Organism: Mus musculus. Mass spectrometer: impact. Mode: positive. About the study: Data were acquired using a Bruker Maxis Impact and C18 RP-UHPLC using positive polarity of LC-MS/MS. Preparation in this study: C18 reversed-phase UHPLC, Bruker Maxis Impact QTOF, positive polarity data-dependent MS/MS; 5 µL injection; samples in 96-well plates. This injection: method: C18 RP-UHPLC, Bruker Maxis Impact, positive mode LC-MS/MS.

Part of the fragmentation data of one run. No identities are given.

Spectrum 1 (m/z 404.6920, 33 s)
       mz intensity
   70.066       140
   84.082       175
   97.028        87
  104.053       112
  122.060       116
  129.102       319
  130.088       222
  134.057       118
  138.055        90
  141.102        86
  147.113       415
  170.081       130
  173.093        81
  175.089       154
  180.064       154
  192.066       168
  201.089        96
  210.074       131
  212.092        86
  226.154       115
  228.085       136
  233.094        90
  244.165       999
  246.097       283
  251.102       568
  261.087        80
  263.104       114
  279.098       374
  281.114       196
  291.097       131
  299.121       240
  309.109       254
  314.115        89
  315.202       189
  317.138       111
  327.118       300

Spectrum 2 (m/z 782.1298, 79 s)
       mz intensity
  144.080       999
  145.083       114
  161.107       225
  162.108        26
  622.027       253
  623.025        36

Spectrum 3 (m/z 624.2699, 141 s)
       mz intensity
  136.075       134
  157.097        27
  177.087        33
  185.092        52
  274.139       223
  275.142        26
  393.969        20
  475.991        26
  477.989        43
  540.005       117
  558.017        42
  622.028       999

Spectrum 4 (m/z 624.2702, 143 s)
       mz intensity
  136.075       129
  157.097        27
  177.086        32
  185.092        51
  274.139       182
  275.141        24
  475.993        26
  477.989        41
  540.005       106
  558.016        41
  622.028       999

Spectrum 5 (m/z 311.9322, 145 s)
       mz intensity
   70.066        87
   72.084        48
   84.081       261
  101.108        38
  105.071        32
  110.069       149
  111.094        41
  123.116        33
  129.102       999
  130.089        49
  130.105        81
  136.075        96
  147.113       149
  149.011        33
  149.112        31
  155.120        58
  169.096        31
  195.117        59
  198.123        32
  201.085        40
  216.133       133
  237.159        31
  240.136        40
  244.165       241
  245.168        31
  249.151        44
  297.195        40

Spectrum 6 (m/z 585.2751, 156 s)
       mz intensity
  164.107       348
  182.080       120
  183.076       227
  194.115       209
  196.131       290
  209.128       640
  212.127       195
  230.138       875
  231.142       163
  239.137       434
  242.149       212
  247.106       113
  248.095       144
  248.147       131
  257.148       262
  273.088       120
  292.164       551
  293.112       284
  304.164       125
  310.144       116
  320.160       831
  321.166       127
  322.174       321
  332.157       291
  350.170       268
  371.123       197
  388.149       294
  418.163       132
  484.205       330
  501.232       999
  502.237       418
  503.237       120
  513.233       218
  514.229       127
  531.244       622
  532.248       210

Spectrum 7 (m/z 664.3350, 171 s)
       mz intensity
  178.122       139
  194.116       383
  196.132       206
  212.126       108
  230.137       540
  242.147       440
  243.133       419
  248.147       177
  260.159       367
  293.146       746
  294.152       121
  305.147       115
  321.142       652
  322.144       112
  323.157       999
  324.162       159
  333.141       539
  334.144       149
  350.167       109
  351.153       744
  352.154       262
  369.165       160
  449.201       328
  451.214       111
  461.197       206
  467.212       136
  479.209       388
  480.204       114
  497.219       232
  563.270       105
  580.293       680
  581.293       219
  592.295       410
  593.295       129
  610.304       881
  611.308       375

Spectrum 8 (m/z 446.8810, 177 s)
       mz intensity
   70.066       199
   84.081       274
  102.053       105
  110.070       999
  120.079       394
  129.102       398
  136.074       537
  155.091       150
  165.056       118
  168.108       104
  182.108       137
  185.097        99
  207.109       101
  209.130        97
  217.132       147
  226.126       132
  226.152       224
  235.108       271
  236.101       133
  240.128       197
  245.129       122
  255.134       107
  256.128       128
  265.117       166
  266.157       196
  274.152       340
  287.148       119
  291.131       224
  304.172       173
  305.166       104
  334.174       114
  371.687       116
  377.189       202
  388.186       252
  395.203       197
  418.193       137

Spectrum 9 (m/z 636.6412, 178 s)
       mz intensity
   70.066        47
  141.101        42
  157.095       147
  166.084        48
  167.080        32
  169.095        57
  171.075        36
  185.090       360
  186.092        24
  189.085       111
  203.101        23
  217.079       411
  218.083        39
  235.105        33
  242.111        23
  253.115       253
  254.119        34
  256.127        47
  270.105        27
  288.117       173
  289.120        20
  312.116        56
  314.137        25
  332.160        43
  350.167       999
  351.171       178
  352.173        23
  385.168        47
  421.204       152
  422.207        27
  454.191        20
  472.198        30
  619.267        22

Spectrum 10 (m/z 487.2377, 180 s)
       mz intensity
   70.065        32
   84.081        30
   91.054        42
  110.069        35
  115.086        42
  119.048        75
  120.080        54
  129.101       119
  136.074       999
  137.077       105
  147.042       103
  165.053        57
  181.095       144
  182.080        60
  198.122        51
  202.085        29
  226.116       114
  235.115        36
  239.146        66
  240.132        80
  245.125        36
  247.105        36
  257.158        28
  258.157        28
  292.125       127
  293.112        65
  304.164        30
  310.137        31
  354.163        25
  369.188        35
  387.198        35
  390.162       114
  391.166        29
  404.225        51
  407.188       118
  408.191        28

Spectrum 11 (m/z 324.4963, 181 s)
       mz intensity
   70.066        33
   83.059        40
   86.096        45
   93.044        32
  103.053        92
  107.048        33
  110.070       999
  111.071        54
  120.079       572
  121.083        51
  136.073        34
  138.065        31
  149.058        20
  162.101        90
  165.076        24
  166.058       140
  166.083        79
  174.102        25
  189.110        22
  191.127        20
  207.121       367
  208.125        68
  217.105       191
  218.110        31
  223.151        23
  232.120        26
  234.134        26
  235.116       519
  236.117        52
  245.124        20
  251.149        21
  257.110        22
  263.112        24
  290.153        48

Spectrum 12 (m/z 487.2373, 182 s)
       mz intensity
   70.065        42
   84.081        28
   91.054        44
  101.070        34
  110.069        41
  115.085        35
  119.048        82
  120.078        57
  129.100       170
  136.074       999
  137.077        95
  147.042       108
  165.052        63
  181.095       142
  182.081        67
  198.121        43
  207.120        24
  226.115       131
  235.117        44
  239.146        79
  240.131        78
  245.125        41
  247.105        42
  258.158        27
  275.099        26
  292.125       110
  293.112        74
  304.161        23
  310.137        29
  354.163        27
  369.187        44
  387.198        42
  390.162       122
  404.224        53
  407.187       103
  408.189        30

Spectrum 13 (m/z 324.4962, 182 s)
       mz intensity
   70.065        49
   83.060        33
   84.082        32
   86.095        52
   91.053        27
  103.053       120
  107.050        39
  110.070       999
  111.073        52
  120.079       584
  121.082        58
  129.101        58
  136.072        33
  138.061        39
  162.099       109
  166.059       111
  166.085        83
  191.125        49
  207.121       411
  208.122        24
  217.103       176
  218.112        24
  219.122        28
  235.116       548
  236.117        68
  244.114        24
  244.166        29
  251.147        30
  285.105        30
  287.120        28
  290.149        36

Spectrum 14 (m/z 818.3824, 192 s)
       mz intensity
   70.065        29
  120.079        69
  169.131       200
  197.125       214
  217.130       156
  221.125        48
  227.099        27
  245.125       218
  246.128        34
  249.106       201
  326.166       347
  327.170        67
  328.161        53
  346.172       143
  347.174        29
  374.166        27
  378.161        40
  396.170        77
  423.218        63
  457.201        63
  475.213       131
  476.214        36
  493.223       908
  494.226       255
  495.228        41
  542.289        48
  570.285        85
  571.288        29
  604.254        34
  622.263       152
  623.266        53
  653.323        29
  671.330        84
  672.335        32
  800.371        38
  818.382       999

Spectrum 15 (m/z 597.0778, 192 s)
       mz intensity
   86.095        98
  115.085        28
  129.100        90
  136.073       999
  137.076       117
  148.057        64
  158.091        27
  171.112        86
  173.125        73
  183.148        29
  186.084        30
  193.095        54
  198.122        29
  204.098        33
  216.127        27
  221.088        69
  226.114        56
  249.155       141
  251.136        46
  261.142       261
  262.145        34
  273.156        27
  277.151        63
  281.144        38
  289.150        28
  306.178        30
  334.171       372
  335.176        96
  383.194        36
  400.225        65
  419.259        75
  424.202        37
  441.250        28
  447.253        44
  594.306        56
  595.311        33

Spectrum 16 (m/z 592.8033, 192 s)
       mz intensity
   70.065        28
   86.095        98
  101.069        26
  129.101        55
  130.048        44
  136.074       999
  137.076        84
  147.074        61
  148.060        64
  157.095        79
  171.112        74
  173.124        28
  185.088        50
  193.095        50
  200.137        34
  221.088        54
  227.099        31
  249.157        92
  250.157        24
  261.141       251
  262.144        33
  277.151        51
  281.148        24
  289.152        29
  306.178        38
  315.132        30
  324.149        35
  329.176        28
  334.171       354
  335.176        85
  411.182        37
  419.262        59
  424.203        31
  447.252        43
  454.227        23
  524.268        27

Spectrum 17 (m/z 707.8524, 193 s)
       mz intensity
   70.065       120
  130.048       165
  136.073       173
  143.116       444
  147.074       345
  171.110       147
  183.147       119
  211.142        70
  213.121        64
  226.116        73
  233.126       999
  234.130       166
  261.120       311
  262.122        46
  268.161        65
  357.209       216
  363.170        87
  363.671        42
  379.182        64
  397.240        74
  444.702        96
  445.202        71
  480.214        98
  492.744       232
  493.238       149
  493.744        73
  496.305        53
  497.240        76
  549.767        57
  574.271        43
  611.255        40
  622.801       559
  623.303       451
  623.803       164
  624.304        65
  628.277        92

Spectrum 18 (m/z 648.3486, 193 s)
       mz intensity
   86.095        49
  105.065       168
  173.128       153
  181.058       109
  187.141        75
  188.100       124
  198.085        71
  199.070       153
  201.121       149
  215.136       133
  216.095       999
  217.098       107
  233.147       330
  234.151        65
  268.089       146
  284.156       102
  285.116       924
  286.105       156
  302.167       195
  303.126       873
  304.128       121
  328.220        61
  370.204       135
  371.192        54
  381.174        51
  388.211        74
  398.198       305
  399.195        71
  415.248       117
  416.207       164
  433.262        62
  499.247       125
  517.255       192
  518.257        54
  630.341       112
  648.353       125

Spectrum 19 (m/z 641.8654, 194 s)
       mz intensity
   70.066        25
  129.101        38
  130.048        52
  147.074       240
  169.131        21
  173.126       145
  201.120        67
  216.094        44
  216.132        39
  227.100        74
  244.126       999
  245.129       114
  303.129        30
  398.200        21
  503.243        27
  631.335        26

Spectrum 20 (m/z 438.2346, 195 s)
       mz intensity
   86.097        20
  119.048        94
  129.136        31
  146.162        21
  147.042       999
  148.045        95
  173.127        22
  203.115        47
  204.100       669
  205.103       100
  218.115        29
  221.125        78
  274.189        27
  275.172       200
  276.175        47
  292.199       517
  293.203        92
  421.207        26
  438.232        83

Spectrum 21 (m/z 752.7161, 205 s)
       mz intensity
   86.098       255
  129.104       184
  130.051       135
  136.077       270
  165.056       208
  171.114       122
  182.082       322
  203.088       277
  215.139       183
  216.125       234
  226.118       110
  229.105       159
  233.131       245
  234.134       280
  243.111       183
  253.120       242
  261.127       291
  263.140       115
  281.153       141
  293.188       258
  311.197       296
  321.186       294
  329.202       191
  339.194       106
  357.202       107
  372.160       112
  378.204       999
  379.208       368
  426.235       103
  437.214       168
  508.253       166
  640.357       181
  668.364       101
  699.383       102
  710.367       147
  710.864       102

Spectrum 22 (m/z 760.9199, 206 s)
       mz intensity
   70.068       177
   84.046       296
  101.072       312
  129.103       542
  169.137       262
  173.130       519
  183.152       184
  197.130       186
  198.127       218
  200.105       999
  201.089       945
  201.124       210
  202.092       135
  216.100       179
  216.136       155
  218.116       587
  226.122       682
  233.130       188
  251.140       287
  261.127       146
  263.140       199
  279.136       145
  281.154       307
  299.161       165
  309.148       180
  354.218       521
  355.221       132
  356.197       128
  425.256       395
  476.264       133
  524.325       366
  628.293       154
  643.383       130
  706.371       160
  730.417       139
  757.371       134

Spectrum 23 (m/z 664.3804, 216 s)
       mz intensity
   86.097       437
  147.113        93
  159.075        79
  171.112       170
  187.071       181
  198.087        64
  199.180       999
  200.182       139
  216.097        78
  227.174       503
  228.178        84
  229.091       118
  243.133        57
  260.195        83
  272.160        74
  284.195       298
  285.200        57
  300.155       415
  301.157        63
  328.159        59
  329.181        61
  342.175        60
  357.211        61
  374.239       134
  385.245       152
  413.238       286
  414.240        78
  471.255       108
  488.282       270
  489.284        64
  498.325        62
  526.321        68
  587.349       123
  588.352        56
  658.388       104
  664.381       136

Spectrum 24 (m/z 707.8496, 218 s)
       mz intensity
  120.080       419
  129.101       276
  150.090       182
  166.084       284
  199.108       185
  204.134       410
  216.122       383
  217.132       654
  221.127       750
  223.142       221
  226.116       162
  227.102       521
  245.127       383
  249.122       667
  251.138       321
  261.121       197
  269.146       234
  279.133       536
  297.143       170
  315.152       223
  326.169       547
  351.199       514
  460.744       303
  461.249       205
  471.220       279
  473.231       167
  535.267       202
  570.287       192
  584.802       999
  585.304       707
  585.803       338
  599.809       401
  600.308       421
  600.806       200
  676.362       540
  677.362       303

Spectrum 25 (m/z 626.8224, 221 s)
       mz intensity
  120.080       458
  129.101       261
  147.112       233
  150.090       292
  170.079       327
  188.090       204
  198.111       273
  199.105       299
  204.133       621
  216.121       999
  217.131       858
  221.127       835
  223.142       301
  227.101       948
  228.103       172
  234.132       210
  245.126       561
  249.122       505
  251.138       306
  269.147       630
  279.131       447
  287.157       243
  297.143       361
  326.168       777
  351.200       588
  445.242       172
  450.267       239
  460.744       270
  461.246       199
  471.220       277
  473.235       172
  584.802       495
  585.304       432
  599.806       333
  600.307       217
  624.028       293

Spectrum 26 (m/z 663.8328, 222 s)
       mz intensity
   70.066        73
  120.080       335
  127.038        31
  129.101        41
  136.074       208
  141.102        30
  169.096        56
  199.106       396
  217.131       110
  219.148       128
  227.100       610
  228.102        44
  234.142        35
  243.132       195
  245.126        84
  247.141        68
  261.142       109
  264.121        42
  283.142       201
  297.156        86
  298.163        29
  311.137        52
  325.153        35
  326.165        43
  327.169        94
  340.185        55
  345.177        66
  355.164        33
  358.194       999
  359.195        55
  373.171        27
  396.188        60
  426.201        59
  444.209        50
  471.220        29
  521.260        69

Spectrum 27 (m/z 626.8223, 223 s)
       mz intensity
   70.066       107
  120.080       999
  121.084       117
  129.101       250
  141.101       171
  147.111       126
  169.095       159
  186.121        89
  187.142        83
  198.111        94
  199.106       369
  201.122        94
  204.131        89
  216.121       123
  217.131       485
  218.134       124
  219.147       515
  220.150       110
  221.127       105
  227.100       576
  228.103       139
  234.142       189
  245.126       229
  247.141       225
  249.122        87
  264.120       159
  297.152       161
  326.167       197
  327.169       237
  345.180       170
  355.162       103
  396.189       129
  426.195       111
  444.211       179
  623.028       238
  624.027       549

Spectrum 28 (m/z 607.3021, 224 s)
       mz intensity
   70.065       150
  120.080       999
  129.101       258
  141.100       151
  169.094       214
  186.121       162
  199.106       279
  217.131       437
  219.147       664
  220.149       111
  227.101       518
  228.101       157
  245.125       242
  247.141       289
  264.120       152
  297.157       302
  316.164        94
  325.151       102
  326.167       293
  327.167       222
  333.187        84
  345.177       218
  355.159       123
  373.173        99
  396.189       208
  426.199       178
  444.211       178
  462.225       114
  467.251       117
  471.222        98
  506.257       156
  506.758        93
  521.259       158
  521.763       112
  539.277        97
  569.288       107

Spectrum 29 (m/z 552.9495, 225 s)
       mz intensity
  120.079       894
  129.101       321
  164.105       119
  169.095       133
  186.121       194
  198.089       268
  199.105       203
  212.126       205
  217.131       235
  219.146       333
  227.100       356
  228.100       267
  245.125       116
  246.110       150
  247.141       150
  264.120       799
  265.123       122
  282.130       191
  297.156       171
  311.172       999
  312.175       201
  323.191       236
  326.166       113
  327.167       230
  339.167       204
  341.181       302
  345.177       309
  359.193       264
  396.188       116
  426.198       126
  444.208       242
  461.267       135
  462.223       130
  470.260       425
  471.262       134
  500.270       216

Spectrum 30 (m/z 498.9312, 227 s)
       mz intensity
   70.065        77
   72.081        30
   84.080        39
  103.053        32
  120.079       999
  121.082       101
  129.100       264
  130.084        34
  141.100       140
  147.110        37
  169.095       162
  186.121       168
  199.105       146
  201.121        40
  217.130       291
  218.133        47
  219.145       431
  220.148        63
  227.099       283
  228.102        43
  240.130        38
  245.124       144
  247.140       170
  258.141        87
  276.151        66
  315.162        47
  316.161        49
  318.177        52
  326.166       120
  333.186        54
  374.166        42
  404.245        44
  461.265       118
  462.227        52
  467.248        94
  467.751        52

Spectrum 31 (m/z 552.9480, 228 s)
       mz intensity
   70.066       188
  120.079       999
  121.083       146
  129.099       288
  141.099       194
  169.096       170
  186.121       177
  198.087       128
  199.104       197
  212.123       209
  217.130       318
  219.145       385
  227.100       346
  228.099       197
  230.115       180
  233.160       153
  245.127       137
  246.108       160
  247.139       143
  264.119       682
  265.122       123
  282.127       142
  311.170       519
  312.173       119
  323.191       184
  326.167       212
  327.166       163
  339.164       162
  341.179       193
  345.174       195
  359.191       324
  360.193       113
  444.207       152
  470.258       298
  482.259       126
  500.268       190

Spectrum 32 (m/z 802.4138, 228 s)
       mz intensity
   86.096       221
  120.080       143
  166.084       190
  169.131       176
  185.162       186
  200.136       247
  226.115       192
  228.130       269
  233.125       182
  244.089       358
  245.182       182
  266.120       303
  323.140       180
  355.156       245
  357.170       176
  358.131       253
  395.691       338
  396.191       159
  408.229       273
  414.231       225
  436.224       999
  437.227       288
  445.224       246
  471.217       176
  568.310       192
  623.307       369
  623.807       274
  661.331       211
  680.329       207
  680.827       175
  698.363       176
  736.868       391
  737.367       360
  737.872       174
  790.373       371
  791.375       171

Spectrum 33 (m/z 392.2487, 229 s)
       mz intensity
   86.096       156
  103.053        26
  120.079       999
  121.082        91
  233.161       201
  234.164        27
  245.182        56

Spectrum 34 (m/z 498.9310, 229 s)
       mz intensity
   70.065        72
   72.081        30
   84.080        42
  103.053        36
  120.079       999
  121.083        92
  129.100       281
  130.085        31
  141.099       127
  147.111        36
  169.095       164
  186.120       155
  199.104       135
  201.120        34
  217.130       225
  218.132        32
  219.145       372
  220.149        64
  227.099       264
  228.102        37
  240.130        40
  245.124       104
  247.141       157
  258.141        76
  276.151        60
  315.162        38
  316.161        38
  318.175        38
  326.166        97
  333.184        47
  374.165        40
  404.245        30
  461.266        77
  462.228        48
  467.248        60
  467.751        29

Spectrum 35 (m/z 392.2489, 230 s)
       mz intensity
   86.096       170
  103.053        22
  120.079       999
  121.082        82
  233.161       142
  245.182        42

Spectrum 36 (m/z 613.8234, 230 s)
       mz intensity
   86.095       118
  110.070        83
  120.079       171
  129.100        52
  136.074       425
  155.079       135
  156.074       330
  173.126       908
  174.127        90
  183.145       118
  201.120       999
  202.121       144
  217.130       222
  219.145       116
  235.141       119
  240.167        53
  245.123       175
  252.130       136
  261.121        50
  300.188       326
  301.190        68
  337.219       359
  338.224       104
  355.157        65
  365.215       210
  366.209       225
  367.208        59
  382.702        81
  383.207        63
  423.227       210
  424.230        48
  464.235        76
  520.280       944
  521.283       238
  550.301        49
  582.657        51

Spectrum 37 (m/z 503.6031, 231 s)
       mz intensity
   70.065       101
  103.052        46
  120.079       999
  121.082        83
  129.099       296
  141.101       179
  143.116        41
  144.100        58
  162.019        83
  169.094       146
  179.044        40
  183.111        38
  186.122       140
  199.106       151
  200.105        44
  201.121        50
  217.129       320
  218.135        45
  219.146       503
  220.150        85
  227.098       311
  228.102        65
  229.031        39
  245.126       110
  247.139       180
  272.158       126
  290.168        57
  298.151        41
  315.162        38
  326.166       143
  333.191        60
  418.267        45
  462.221        41
  474.248        59
  474.755        52
  475.281       104

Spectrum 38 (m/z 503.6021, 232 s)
       mz intensity
   84.079        77
   86.095        55
  102.053        47
  120.079       999
  121.082       136
  129.100       207
  141.100       123
  144.099        92
  169.096        88
  169.130       143
  186.119       111
  197.129        49
  199.101        87
  200.133        84
  201.114        42
  217.129       200
  219.145       341
  227.094       161
  228.102        45
  245.125        86
  247.141       120
  272.154        59
  315.156        56
  316.167        43
  326.163       125
  327.172        49
  333.186        64
  380.075        48
  381.039        42
  445.237        47
  475.279        60
  476.277        55

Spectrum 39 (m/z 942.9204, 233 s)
       mz intensity
  136.073        63
  157.096        46
  185.089       155
  253.114       112
  332.156        22
  350.165       999
  351.169       197
  352.172        31
  369.207        27
  380.138        28
  407.154        27
  421.200       100
  422.202        25
  425.163        31
  435.147        45
  443.178        22
  453.158        32
  471.170        26
  479.253        28
  497.264        55
  498.268        21
  504.203        37
  534.214        75
  535.215        26
  552.224        38
  570.233        26
  660.324        35
  744.352        26
  876.396        52

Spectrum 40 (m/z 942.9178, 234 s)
       mz intensity
  136.073        68
  157.093        53
  166.084        22
  185.089       167
  186.092        24
  217.076        24
  253.114       106
  256.123        25
  332.154        37
  350.165       999
  351.167       195
  352.168        35
  369.206        34
  377.143        23
  380.137        38
  384.180        28
  407.151        44
  421.199        93
  425.161        22
  435.147        51
  443.173        23
  453.158        36
  471.162        22
  479.251        32
  497.263        88
  498.265        26
  504.202        41
  534.213       109
  535.220        28
  552.224        52
  570.232        25
  637.272        30
  660.323        38
  744.351        25
  876.395        53
  877.393        26
